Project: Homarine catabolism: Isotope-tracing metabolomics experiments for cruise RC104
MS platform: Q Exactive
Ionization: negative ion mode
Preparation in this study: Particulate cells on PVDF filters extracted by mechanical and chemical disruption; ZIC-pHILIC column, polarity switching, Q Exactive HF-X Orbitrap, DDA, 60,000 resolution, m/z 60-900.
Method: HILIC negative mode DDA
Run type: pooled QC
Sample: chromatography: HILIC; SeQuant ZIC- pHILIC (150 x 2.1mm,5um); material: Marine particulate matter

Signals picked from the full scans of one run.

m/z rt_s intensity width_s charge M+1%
214.0808 179 1.4e5 15 - -
61.9870 183 9.2e5 16 - -
214.0807 187 1.3e5 8 - -
61.0007 187 1.0e5 5 - -
188.9385 193 1.2e5 141 - -
214.0807 194 1.5e5 8 - -
214.0802 200 1.3e5 7 - -
76.9687 200 1.3e5 129 - -
61.9870 202 9.2e5 10 - -
233.0661 204 1.6e5 34 1 12
87.0438 206 3.7e5 35 1 4
61.0166 208 1.2e5 13 - -
61.0004 209 1.3e5 26 - -
137.0344 213 2.5e5 30 - -
214.0802 214 1.5e5 14 - -
61.0168 214 1.2e5 12 - -
83.0237 221 3.2e5 8 - -
61.9870 224 8.7e5 6 - -
61.0004 224 1.3e5 22 - -
61.9870 227 8.1e5 5 - -
214.0808 227 1.2e5 11 - -
61.0169 229 1.3e5 7 - -
143.0702 231 1.2e5 28 1 13
110.9744 233 2.7e5 25 - -
214.0808 236 1.4e5 13 - -
61.9870 238 9.0e5 10 - -
61.0007 238 1.3e5 10 - -
61.0167 241 9.9e4 12 - -
61.1150 244 1.1e5 10 - -
61.9870 246 8.7e5 9 - -
84.9498 246 2.6e5 51 - -
214.0808 247 1.3e5 28 - -
61.0005 250 1.4e5 21 - -
87.0074 252 1.4e5 25 - -
115.0387 252 1.3e5 18 - -
61.9870 255 8.3e5 8 - -
61.0168 256 1.1e5 7 - -
115.0388 257 1.3e5 27 - -
83.0237 263 3.3e5 9 - -
61.9951 265 1.6e6 31 - -
61.9870 269 8.1e5 9 - -
214.0807 272 1.4e5 8 - -
106.0397 276 1.3e6 8 1 4
81.0445 276 3.8e5 272 - -
109.0394 276 2.5e5 5 - -
107.0350 276 2.3e5 6 - -
91.0288 276 1.5e5 8 - -
82.0397 276 1.4e5 7 - -
132.0555 276 1.2e5 8 - -
61.9870 278 9.5e5 9 - -
61.0167 280 1.2e5 9 - -
126.9038 285 4.4e5 18 - -
61.0167 289 1.6e5 6 - -
61.9951 290 3.2e6 7 - -
62.9960 290 2.8e6 402 1 1
213.0742 290 5.2e5 30 - -
83.0237 290 4.2e5 13 - -
215.0735 290 3.9e5 30 - -
214.0804 290 3.4e5 23 - -
109.0394 290 2.0e5 25 - -
82.0397 290 1.7e5 5 - -
132.0555 290 1.4e5 14 - -
92.0240 290 1.3e5 13 - -
145.0507 290 1.0e5 4 - -
148.1120 290 9.7e4 19 - -
61.0004 291 2.8e5 8 - -
141.0001 291 1.4e5 7 - -
107.0350 294 2.2e5 14 - -
76.9687 294 1.6e5 98 - -
61.9951 295 3.0e6 110 - -
106.0397 295 1.3e6 26 - -
146.9648 295 7.1e5 67 - -
141.0002 295 1.3e5 30 - -
61.9870 296 1.7e7 30 1 0
209.9483 296 1.1e6 24 1 11
93.0332 296 1.2e5 421 - -
61.1150 297 1.8e5 24 - -
61.0166 297 1.4e5 6 - -
73.0281 299 1.8e5 27 - -
61.0007 304 2.2e5 24 - -
61.0167 306 1.7e5 7 - -
93.0000 309 1.1e5 24 - -
134.0460 311 5.7e5 32 - -
61.0006 313 1.7e5 13 - -
61.0168 315 1.2e5 7 - -
76.9687 320 1.6e5 270 - -
61.0170 321 1.0e5 5 - -
61.0004 325 1.3e5 12 - -
214.0806 328 1.6e5 14 - -
96.9761 328 1.1e5 201 - -
106.0397 329 1.4e6 6 1 5
83.0237 329 4.9e5 6 - -
109.0394 329 2.6e5 6 - -
107.0350 329 2.4e5 6 - -
91.0288 329 1.7e5 6 - -
82.0397 329 1.5e5 6 - -
92.0240 329 1.0e5 6 - -
82.0285 329 1.0e5 6 - -
214.0807 333 1.5e5 9 - -
214.0805 341 1.3e5 6 - -
106.0397 346 1.3e6 5 1 4
83.0237 346 2.3e5 9 - -
107.0350 346 2.3e5 5 - -
109.0394 346 1.8e5 9 - -
91.0288 346 1.4e5 5 - -
61.0007 346 1.2e5 17 - -
132.0555 346 1.1e5 8 - -
61.0167 357 1.0e5 8 - -
61.0004 359 1.2e5 7 - -
91.0387 361 1.1e5 24 - -
144.0597 363 1.4e5 25 - -
136.0392 364 1.4e5 25 - -
164.0706 369 1.6e5 37 1 11
61.1149 371 1.1e5 10 - -
214.0809 373 1.3e5 27 - -
111.0187 375 2.9e5 30 - -
61.0004 377 1.3e5 24 - -
89.0230 378 2.2e6 38 1 4
82.9528 379 2.4e5 107 - -
61.9869 380 1.1e6 9 - -
243.0617 380 1.4e5 27 - -
212.0938 383 9.9e4 39 - -
214.0807 387 1.4e5 10 - -
106.0397 389 9.4e5 5 1 4
83.0237 389 3.1e5 5 - -
82.0397 389 1.2e5 5 - -
91.0288 389 1.1e5 5 - -
61.0166 389 9.8e4 10 - -
115.0751 390 1.0e5 258 - -
214.0804 398 1.1e5 5 - -
61.0007 399 1.1e5 16 - -
152.0011 401 1.8e5 30 - -
61.9870 402 1.1e6 9 - -
109.0394 407 2.0e5 11 - -
61.9870 409 2.8e6 9 - -
214.0808 410 1.3e5 17 - -
61.0004 411 1.2e5 13 - -
135.0300 418 1.8e5 20 1 8
61.9870 419 4.5e6 6 - -
107.0350 419 2.5e5 7 - -
132.0555 419 1.3e5 7 - -
106.0397 421 6.7e5 7 - -
214.0805 421 1.3e5 6 - -
91.0288 421 1.0e5 7 - -
62.9960 424 1.5e6 22 - -
61.1150 426 9.7e4 14 - -
82.9528 427 1.6e5 15 - -
61.0006 434 1.2e5 20 - -
61.9870 437 1.3e6 11 - -
283.1296 443 1.4e5 26 1 20
130.0861 444 2.7e5 38 1 7
106.0397 446 9.8e5 7 1 5
107.0350 446 2.0e5 5 - -
91.0288 446 1.3e5 7 - -
132.0554 446 1.2e5 7 - -
61.9870 448 1.4e6 14 - -
214.0807 450 1.4e5 12 - -
61.0005 451 1.1e5 17 - -
62.9960 452 1.5e6 18 - -
61.0168 452 1.4e5 6 - -
83.0237 455 3.3e5 14 - -
159.0288 455 1.5e5 19 - -
61.9870 456 1.4e6 5 - -
124.9901 457 2.8e6 19 1 2
128.0341 457 1.5e6 22 1 5
61.9953 459 1.6e6 5 - -
170.9959 460 1.2e5 22 - -
61.0006 460 1.2e5 4 - -
61.9951 461 1.6e6 12 - -
106.0397 461 9.9e5 17 - -
61.0167 461 1.0e5 9 - -
214.0807 468 1.3e5 21 - -
61.9870 473 1.5e6 18 - -
116.0704 473 1.7e5 18 1 8
61.0008 473 1.0e5 10 - -
178.0711 474 1.7e5 17 - -
214.0805 474 1.3e5 39 - -
95.9788 477 1.5e5 399 - -
115.0751 478 1.0e5 93 - -
96.9761 482 1.1e5 67 - -
109.0394 483 2.4e5 30 - -
107.0350 483 2.2e5 12 - -
132.0555 483 1.6e5 25 - -
82.0285 483 1.1e5 5 - -
116.9272 483 9.9e4 18 - -
92.0241 483 9.9e4 5 - -
145.0508 483 9.7e4 11 - -
61.9870 487 1.5e6 13 - -
146.9648 487 1.2e5 19 - -
61.0007 493 1.0e5 8 - -
96.9761 494 1.0e5 66 - -
165.8934 495 9.7e4 8 - -
91.0288 500 1.4e5 7 - -
62.9960 505 2.3e6 126 - -
61.0007 505 2.0e5 9 - -
136.0392 505 1.4e5 16 - -
80.9155 506 1.5e7 57 - -
61.9870 506 1.4e6 11 - -
264.7361 506 1.0e5 16 - -
78.9175 508 1.2e7 55 - -
